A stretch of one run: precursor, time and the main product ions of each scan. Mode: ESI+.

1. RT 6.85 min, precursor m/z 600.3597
221.155(100),507.353(96),165.090(73),233.157(54),508.353(31),183.118(25),167.109(22),221.140(22),157.099(22),151.076(21),273.164(19),159.114(19),203.141(19),169.098(18),197.132(18),187.155(18),249.166(18),209.138(18)

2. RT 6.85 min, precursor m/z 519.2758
184.074(100),500.317(23),519.282(8),185.075(8),188.153(6),392.166(5),185.083(5),437.176(5),481.768(5),397.144(4),331.842(4),163.815(3),258.106(3),441.245(3),186.081(3),306.237(3),255.153(3),314.156(3)

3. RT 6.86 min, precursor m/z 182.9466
178.122(100),155.058(84),156.094(73),150.034(57),163.116(55),182.946(55)

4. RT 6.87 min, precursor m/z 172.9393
158.002(100),158.095(17),151.884(14),156.025(11),158.102(10),155.078(10),153.029(9)

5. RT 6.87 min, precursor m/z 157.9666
156.088(100),154.105(63)

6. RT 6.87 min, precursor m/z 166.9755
155.972(100),155.978(39),155.091(15)

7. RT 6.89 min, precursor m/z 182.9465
165.994(100),164.098(40),167.016(36),170.114(33)

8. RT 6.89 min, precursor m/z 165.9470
155.971(100)

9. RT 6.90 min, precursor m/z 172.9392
158.004(100),157.100(32),152.048(14),157.080(11),159.113(11),155.106(11),171.119(10),157.971(9),162.884(9),159.072(9),153.090(8),155.959(8)

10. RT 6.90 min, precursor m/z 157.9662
155.111(100)

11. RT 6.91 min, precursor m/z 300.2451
179.106(100),160.122(73),229.973(65),158.986(61),285.283(59),250.165(55),243.984(50),207.135(48),263.114(46),189.127(43),278.205(43),285.138(43),187.226(39),240.238(39),202.919(35),213.161(35),261.000(34),245.786(33)

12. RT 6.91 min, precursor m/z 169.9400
155.975(100)

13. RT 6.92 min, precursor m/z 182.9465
151.076(100),168.094(83),171.118(67),151.066(42),168.146(36)

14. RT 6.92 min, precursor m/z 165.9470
155.972(100)

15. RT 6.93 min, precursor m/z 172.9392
158.006(100),157.996(26),159.105(25),159.123(21),155.160(11),157.112(9),155.087(8),154.011(7)

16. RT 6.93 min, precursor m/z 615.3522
523.348(100),221.154(76),165.092(40),524.352(38),207.141(26),209.136(23),221.163(22),171.120(21),210.146(19),183.126(18),333.209(15),167.106(15),189.141(15),151.078(14),195.114(14),369.232(14),163.107(14),271.171(14)

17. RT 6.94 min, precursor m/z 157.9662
155.149(100),151.036(33)

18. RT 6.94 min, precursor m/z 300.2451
207.137(100),173.127(77),216.051(76),267.182(73),227.109(54),208.141(50),151.075(49),285.312(47),282.279(46),262.864(43),189.126(37),217.898(37),281.259(37),218.028(35),172.862(33),183.123(33),261.106(33),161.140(32)

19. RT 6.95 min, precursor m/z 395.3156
377.354(100),197.202(21),378.358(19)

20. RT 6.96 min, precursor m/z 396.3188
377.354(100),378.357(33),197.200(29),296.296(18)

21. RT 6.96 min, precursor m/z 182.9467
181.102(100),165.089(93),168.103(88),174.014(86)

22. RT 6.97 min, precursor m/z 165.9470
155.974(100)

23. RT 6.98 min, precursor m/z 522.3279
317.200(100),265.134(42),338.149(39),255.145(35),440.158(35),185.077(34),443.168(34),283.898(32),236.159(31),470.105(31),522.332(30),307.828(29),384.043(29),314.124(28),353.194(28),264.035(23),400.096(23),321.178(22)

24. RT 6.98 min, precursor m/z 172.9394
157.999(100),159.104(66),171.042(59),158.963(49),154.039(38),158.007(36),160.092(36),157.977(33),158.091(33)

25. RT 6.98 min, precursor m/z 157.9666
158.096(100),158.152(28),158.002(14),158.161(6),157.101(6),157.088(2),157.134(2),157.168(2),158.058(1),158.074(1),158.118(1),157.079(1),157.177(1),158.046(1)

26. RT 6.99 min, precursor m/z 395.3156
296.293(100),377.357(64),357.154(25),354.220(16),197.203(15),254.878(10),271.882(10),354.286(8),356.221(8),265.138(8),295.890(8),357.120(7),166.035(7),225.068(7),225.084(6),342.134(6),357.220(6),309.212(6)

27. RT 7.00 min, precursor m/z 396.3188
296.293(100),297.297(20),227.132(14),377.345(13),357.157(11),295.892(9),377.362(9),265.146(9),358.109(8),357.138(8),378.364(7),384.038(7),297.078(7),315.159(7),343.164(7),313.980(7),357.209(7),245.192(6)

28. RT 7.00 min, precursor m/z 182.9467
176.110(100),169.122(47)

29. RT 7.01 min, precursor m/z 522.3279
433.291(100),304.177(48),440.180(44),441.239(44),504.066(37),398.131(35),463.035(35),441.172(34),425.679(33),353.732(31),239.097(31),365.097(31),186.065(28),381.067(28),255.027(27),432.250(27),444.847(26),432.101(25)

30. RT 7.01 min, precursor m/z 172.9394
158.006(100),157.999(76),159.113(38),153.975(32),158.962(31),153.054(29),161.096(28),153.987(25),150.128(24),159.000(21)

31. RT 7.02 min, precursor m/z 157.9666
158.096(100),158.154(45),158.007(13),158.001(9),157.099(6),157.085(2),157.109(2),157.078(2),158.061(2),157.056(1),158.118(1),157.131(1)

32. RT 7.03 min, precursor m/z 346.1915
196.133(100),197.137(11)

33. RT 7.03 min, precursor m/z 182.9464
165.047(100),151.077(96),153.995(68),155.055(44),154.082(42)

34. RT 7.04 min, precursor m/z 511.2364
283.271(100),413.828(89),348.074(80),324.035(75),234.048(66),351.128(65),310.762(63),270.101(61),511.238(61),311.044(58),432.194(58),481.504(56),310.231(52),350.171(52),381.907(52),427.254(52),351.204(51),212.160(49)

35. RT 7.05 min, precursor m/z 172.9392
158.004(100),159.097(40),157.089(14),152.045(9),157.100(9),158.884(9),155.028(9)

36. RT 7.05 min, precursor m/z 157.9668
156.079(100),155.017(73)

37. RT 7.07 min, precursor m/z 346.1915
268.095(100),286.250(82),196.132(74),196.141(51),267.103(46),227.214(35),305.235(34),305.161(32),259.919(31),309.172(30),217.206(29),309.106(28),215.185(28),305.063(26),180.967(26),259.141(25),306.286(24),307.097(22)

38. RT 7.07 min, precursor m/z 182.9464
151.078(100),164.106(88),165.170(59),150.137(45),178.048(41),165.070(39),152.072(38)

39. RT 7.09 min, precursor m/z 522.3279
184.071(100),237.035(64),345.015(42),184.080(37),369.070(35),357.156(33),441.041(28),372.937(27),266.071(25),177.092(24),463.128(24),481.328(24),333.274(23),285.030(22),319.834(22),356.055(22),483.202(22),476.233(21)

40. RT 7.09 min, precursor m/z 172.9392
158.001(100),160.102(35),157.114(26),156.966(17),151.068(14),157.007(14),158.107(13),159.101(13),152.088(13),153.061(13),159.076(13),160.179(13)

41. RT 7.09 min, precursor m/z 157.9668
155.191(100)

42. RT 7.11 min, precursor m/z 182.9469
151.079(100),153.086(57),161.977(48),151.006(36)

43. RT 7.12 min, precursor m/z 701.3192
401.294(100),340.119(65),175.043(51),699.696(48),269.064(47),539.323(43),184.071(42),668.325(42),660.111(41),448.906(38),459.171(36),583.415(36),179.111(34),335.260(31),616.416(31),670.391(31),618.329(29),341.287(28)

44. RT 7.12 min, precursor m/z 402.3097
283.264(100),284.270(18),282.281(4)

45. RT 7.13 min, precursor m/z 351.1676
272.880(100),261.222(98),173.137(91),312.125(79),175.133(74),316.241(69),226.065(67),270.099(66),197.140(65),254.878(57),335.264(52),254.867(49),155.000(47),333.257(47),311.175(47),270.881(44),311.164(42),252.107(41)

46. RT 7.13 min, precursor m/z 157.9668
158.096(100),158.154(30),158.001(20),157.099(4),157.106(4),157.085(2),157.134(2),157.010(1),157.077(1),157.067(1),157.061(1),158.071(1),157.052(1),158.025(1)

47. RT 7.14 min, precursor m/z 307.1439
275.106(100),292.108(30),291.102(24),247.111(23),276.112(21),273.097(10),274.097(10),184.885(10),273.083(5),293.111(5),248.114(5),257.093(3)

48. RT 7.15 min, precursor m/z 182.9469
153.012(100),177.126(56),155.071(53),166.985(51),176.836(49)

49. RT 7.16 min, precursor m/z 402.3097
283.263(100),284.267(15),282.280(6)

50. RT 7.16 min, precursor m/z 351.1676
261.221(100),243.210(27),262.224(14),335.259(13),173.130(6),163.148(6),187.147(6),161.133(5),159.118(4),279.230(4),244.215(3)

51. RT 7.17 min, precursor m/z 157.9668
156.085(100),156.010(98)

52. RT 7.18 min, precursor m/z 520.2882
184.072(100),502.330(13),185.076(4)

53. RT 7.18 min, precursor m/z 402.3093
283.263(100),284.267(18)

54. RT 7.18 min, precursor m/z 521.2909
184.072(100),502.331(12),185.075(5),503.336(4)

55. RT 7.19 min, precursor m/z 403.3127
283.263(100),284.266(22)

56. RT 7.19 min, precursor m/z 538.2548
483.247(100),264.999(8),397.160(5),373.206(5),425.896(4),277.902(4),416.656(4),255.053(4),199.130(4),496.927(3),414.803(3),269.175(3),413.817(3)

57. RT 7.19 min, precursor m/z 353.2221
261.222(100),272.884(60),318.247(56),254.865(47),255.879(43),272.874(41),335.260(39),318.228(35),336.256(34),254.880(33),311.033(32),296.301(30),243.212(28),183.988(22),273.876(21),319.250(21),262.223(20),183.155(20)

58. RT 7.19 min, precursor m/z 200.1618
158.003(100),158.961(89),159.006(7),161.095(7),158.149(6),160.057(4),179.082(4),158.159(3)

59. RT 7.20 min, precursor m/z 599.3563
507.350(100),221.155(37),508.352(18),165.091(13),159.115(12),233.156(10),287.201(9),185.131(8),209.130(8),207.128(6),181.122(6),165.099(6),391.260(5),581.408(5),184.135(5),223.151(5),222.173(5),364.249(4)

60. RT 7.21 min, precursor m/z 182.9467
162.060(100),151.078(54),172.096(39),153.097(37),170.129(36),181.087(36)

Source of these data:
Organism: Zostera marina
Sample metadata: material: leaf; method: UPLC-QTOF DDA MS/MS, 1 uL injection; extract: surface-free whole leaf, methanol ASE
Project: Zostera 171106 CDWpeak 150-1200mz
